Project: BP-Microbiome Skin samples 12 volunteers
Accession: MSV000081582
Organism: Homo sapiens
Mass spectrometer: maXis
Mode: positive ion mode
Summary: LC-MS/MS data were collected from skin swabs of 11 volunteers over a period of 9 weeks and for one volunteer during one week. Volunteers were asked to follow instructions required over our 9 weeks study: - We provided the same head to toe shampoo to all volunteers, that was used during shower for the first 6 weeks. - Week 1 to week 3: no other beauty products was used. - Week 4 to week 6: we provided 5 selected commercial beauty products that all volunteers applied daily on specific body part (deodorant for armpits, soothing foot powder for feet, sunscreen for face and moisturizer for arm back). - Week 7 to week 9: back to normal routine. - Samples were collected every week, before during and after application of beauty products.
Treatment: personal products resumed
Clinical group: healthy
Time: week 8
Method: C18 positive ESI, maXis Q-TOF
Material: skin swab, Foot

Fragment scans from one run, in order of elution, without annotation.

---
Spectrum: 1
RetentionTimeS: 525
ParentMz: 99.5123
Mz: [91.507, 97.011, 99.512]
relInt: [47, 100, 60]

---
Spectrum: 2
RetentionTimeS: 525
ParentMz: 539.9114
Mz: [102.066, 115.113, 117.091, 173.153, 184.892, 242.846, 284.808, 520.511, 537.383, 538.381]
relInt: [49, 100, 56, 92, 47, 46, 43, 71, 86, 45]

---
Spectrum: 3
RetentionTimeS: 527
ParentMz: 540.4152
Mz: [99.083, 115.987, 117.089, 119.084, 173.154, 174.142, 200.859, 206.919, 261.114, 301.146]
relInt: [70, 65, 97, 51, 100, 52, 54, 54, 63, 50]

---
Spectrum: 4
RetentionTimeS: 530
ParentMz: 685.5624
Mz: [117.097, 131.082, 157.099, 199.164, 333.285, 620.517, 649.525, 666.983, 667.547, 682.480]
relInt: [100, 88, 86, 82, 86, 77, 74, 80, 74, 77]

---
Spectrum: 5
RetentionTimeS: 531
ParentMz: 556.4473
Mz: [173.152, 250.159, 271.085, 308.173, 334.822, 370.882, 431.080, 537.457, 553.365, 554.421]
relInt: [54, 66, 54, 57, 54, 50, 58, 53, 58, 100]

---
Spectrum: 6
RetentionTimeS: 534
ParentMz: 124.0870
Mz: [123.100, 124.039, 124.053, 124.087]
relInt: [18, 26, 27, 100]

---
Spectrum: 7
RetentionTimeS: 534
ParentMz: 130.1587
Mz: [97.949, 111.021, 115.972, 116.970, 120.027, 130.160]
relInt: [29, 64, 31, 15, 26, 100]

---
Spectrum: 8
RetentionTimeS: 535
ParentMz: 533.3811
Mz: [137.099, 147.066, 266.967, 276.136, 283.254, 360.882, 369.192, 444.837, 465.345, 533.384]
relInt: [20, 22, 21, 22, 20, 18, 17, 19, 19, 100]

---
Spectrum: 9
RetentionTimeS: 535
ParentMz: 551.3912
Mz: [237.152, 262.260, 300.984, 372.856, 406.234, 423.453, 534.514, 537.473, 549.439, 551.394]
relInt: [30, 41, 35, 32, 32, 33, 34, 35, 31, 100]

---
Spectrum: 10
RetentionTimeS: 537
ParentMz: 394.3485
Mz: [91.895, 170.090, 173.008, 179.091, 184.887, 226.946, 322.256, 338.831, 373.210, 394.347]
relInt: [23, 22, 29, 21, 26, 21, 22, 24, 22, 100]

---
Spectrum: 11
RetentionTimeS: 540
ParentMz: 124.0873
Mz: [123.096, 123.971, 124.033, 124.087]
relInt: [19, 15, 13, 100]

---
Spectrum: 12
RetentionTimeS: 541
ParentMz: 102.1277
Mz: [86.214, 102.128]
relInt: [18, 100]
